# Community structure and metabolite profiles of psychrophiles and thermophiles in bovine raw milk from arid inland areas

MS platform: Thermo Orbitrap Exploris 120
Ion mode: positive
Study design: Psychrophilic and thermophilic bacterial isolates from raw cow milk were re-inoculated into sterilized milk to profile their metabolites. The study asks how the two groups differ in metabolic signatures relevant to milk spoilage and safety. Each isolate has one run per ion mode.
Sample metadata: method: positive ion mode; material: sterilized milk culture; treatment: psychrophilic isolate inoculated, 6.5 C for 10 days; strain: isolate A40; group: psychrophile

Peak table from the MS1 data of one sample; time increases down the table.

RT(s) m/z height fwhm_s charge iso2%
48 369.086 1.1e5 2 - -
48 483.029 1.1e5 2 - -
48 276.017 1.1e5 2 - -
48 213.923 9.2e4 2 - -
48 463.070 8.3e4 2 - -
48 309.937 7.1e4 2 - -
48 396.539 6.8e4 2 - -
48 567.598 6.5e4 1 2 -
48 133.975 6.3e4 4 - -
48 193.989 6.0e4 4 - -
48 183.989 5.9e4 4 - -
48 209.031 5.7e4 2 - -
48 331.886 5.7e4 2 - -
48 277.966 5.0e4 3 - -
48 162.113 4.9e4 5 - -
48 209.050 4.8e4 1 - -
48 685.205 4.6e4 4 - -
48 197.985 4.6e4 2 - -
48 227.983 4.6e4 5 - -
48 397.383 4.6e4 10 - -
48 201.973 4.5e4 5 - -
48 294.004 4.4e4 2 - -
48 729.158 4.4e4 2 - -
48 169.998 4.4e4 4 - -
48 359.316 4.4e4 6 - -
48 456.057 4.1e4 1 - -
48 231.934 3.8e4 1 - -
48 222.113 3.3e5 2 1 -
48 208.944 2.3e5 2 - -
48 154.967 1.6e5 5 - -
48 217.960 1.5e5 2 - -
48 207.986 1.4e5 3 - -
48 198.001 1.3e5 3 - -
48 257.968 1.1e5 2 - -
48 244.080 9.6e4 1 - -
48 268.104 8.7e4 2 - -
48 118.528 8.7e4 3 - -
48 234.944 8.4e4 2 - -
48 191.039 7.3e4 3 - -
48 143.082 6.9e4 3 - -
48 142.962 5.6e4 4 - -
48 189.124 5.6e4 3 - -
48 146.081 5.2e4 6 - -
48 297.243 4.9e4 6 - -
48 190.020 4.9e4 2 - -
48 110.522 4.8e4 4 - -
48 238.936 4.6e4 2 - -
48 138.480 4.5e4 5 - -
48 184.486 4.3e4 5 - -
48 146.053 4.1e4 3 - -
48 109.029 3.7e4 3 - -
48 173.092 3.1e5 1 - -
48 159.077 2.3e5 1 - -
48 132.077 1.7e5 1 - -
48 427.077 1.6e5 3 - -
48 465.209 1.6e5 1 1 -
48 136.062 1.3e5 2 - -
48 775.136 9.3e4 1 - -
48 204.087 8.4e4 4 - -
48 249.971 7.9e4 2 - -
48 294.863 6.5e4 1 - -
48 176.128 5.7e4 3 - -
48 774.129 5.7e4 1 - -
48 439.049 5.6e4 3 - -
48 104.071 5.5e4 6 - -
48 125.071 4.6e4 9 - -
48 236.149 4.4e4 1 - -
48 148.097 4.4e4 2 - -
48 179.991 3.7e4 2 - -
49 432.012 2.4e5 2 - -
49 423.065 1.1e5 1 - -
49 437.017 8.6e4 2 - -
49 293.856 7.8e4 1 - -
49 434.008 7.5e4 1 - -
49 467.989 7.2e4 1 - -
49 324.218 7.1e4 3 - -
49 488.083 5.1e4 1 - -
49 431.025 5.0e4 1 - -
49 436.343 4.1e4 2 - -
49 194.139 6.0e4 2 - -
49 129.935 5.4e4 8 - -
49 186.076 5.2e4 3 - -
49 244.921 4.7e4 1 - -
49 469.986 4.4e4 1 - -
49 455.002 3.9e4 3 - -
49 188.001 3.8e4 2 - -
49 184.064 8.1e4 3 - -
50 191.972 1.7e5 4 - -
50 139.050 1.4e5 4 - -
50 138.055 6.3e4 4 - -
50 178.123 3.4e5 3 1 -
50 144.102 1.6e5 2 - -
50 181.943 9.2e4 3 - -
50 177.007 6.1e4 3 - -
50 168.940 6.0e4 3 - -
50 146.093 4.4e4 2 - -
50 183.940 4.1e4 2 - -
51 194.938 5.2e4 4 - -
51 189.074 3.9e4 1 - -
51 303.156 1.5e5 2 1 -
51 124.087 1.5e5 2 - -
51 148.933 9.1e4 4 - -
51 102.091 8.0e4 1 - -
51 178.925 5.6e4 3 - -
51 222.970 3.8e4 2 - -
51 189.959 2.6e5 4 - -
51 166.943 1.7e5 4 - -
51 176.928 1.6e5 4 - -
51 191.957 9.5e4 4 - -
51 178.950 6.9e4 4 - -
51 130.123 6.5e4 2 - -
51 125.986 2.2e5 4 - -
51 302.801 5.4e4 6 - -
52 293.191 3.6e5 2 2 -
52 242.175 2.9e5 2 3 -
52 203.178 2.9e5 3 - -
52 521.336 2.5e5 2 1 31
52 133.927 2.4e5 8 - -
52 151.938 1.8e5 8 - -
52 384.773 1.5e5 2 2 -
52 170.961 1.4e5 8 - -
52 334.114 1.2e5 2 - -
52 352.125 1.2e5 2 - -
52 208.134 1.2e5 3 - -
52 362.760 1.1e5 3 2 -
52 209.923 5.9e4 7 - -
52 271.526 5.8e4 1 - -
52 174.149 5.3e4 3 - -
52 314.826 5.1e4 3 - -
52 441.333 5.0e4 2 - -
52 147.945 4.9e4 5 - -
52 193.175 4.6e4 2 - -
52 316.822 4.4e4 2 - -
52 684.173 4.2e4 1 - -
52 172.134 3.8e4 3 - -
52 102.091 2.9e5 2 - -
52 133.930 1.3e5 6 - -
52 168.014 1.3e5 2 - -
52 485.359 1.2e5 2 1 -
52 166.098 1.2e5 3 - -
52 290.233 1.0e5 2 - -
52 279.194 9.9e4 2 - -
52 151.941 9.2e4 5 - -
52 290.189 7.2e4 2 - -
52 284.835 7.1e4 6 - -
52 316.103 6.3e4 2 - -
52 304.798 5.8e4 6 - -
52 594.159 5.1e4 16 - -
52 286.832 5.0e4 3 - -
52 477.309 4.8e4 2 - -
52 193.139 4.7e4 2 - -
52 162.972 4.5e4 2 - -
52 385.346 4.2e4 5 - -
52 255.232 4.0e4 12 - -
52 122.097 1.6e5 2 - -
52 176.953 1.6e5 8 - -
52 165.114 1.2e5 2 - -
52 315.205 1.2e5 2 2 -
52 199.157 9.1e4 2 - -
52 182.081 8.0e4 2 - -
52 376.124 7.1e4 3 - -
52 358.114 6.2e4 3 - -
52 138.092 6.1e4 2 - -
52 108.081 6.1e4 2 - -
52 324.853 5.8e4 3 - -
52 234.178 5.5e4 2 - -
52 339.346 5.1e4 7 - -
52 271.178 5.0e4 3 - -
52 668.178 3.8e4 8 - -
52 185.092 3.8e4 2 - -
53 130.050 2.9e5 5 - -
53 394.135 2.3e5 3 1 -
53 156.138 1.1e5 2 - -
53 252.160 7.1e4 7 - -
53 519.140 5.7e4 12 - -
53 667.177 5.3e4 8 - -
53 130.086 5.3e4 66 - -
53 164.972 4.4e4 2 - -
53 268.104 3.9e4 3 - -
53 293.855 1.2e5 3 - -
53 264.189 1.1e5 3 2 -
53 300.199 8.4e4 4 - -
53 125.986 2.4e5 5 - -
53 203.975 1.6e5 4 - -
53 180.959 1.1e5 5 - -
53 217.105 1.0e5 5 - -
53 149.956 7.2e4 3 - -
53 236.128 6.3e4 4 - -
53 114.055 4.9e4 16 - -
53 192.139 1.5e5 3 - -
53 207.926 6.7e4 7 - -
53 298.850 5.1e4 3 - -
54 112.018 2.4e5 3 - -
54 303.884 1.2e5 3 - -
54 294.863 8.4e4 9 - -
54 162.948 6.9e4 6 - -
54 205.972 6.6e4 4 - -
54 149.961 6.0e4 17 - -
54 295.853 4.6e4 3 - -
54 308.879 4.5e4 6 - -
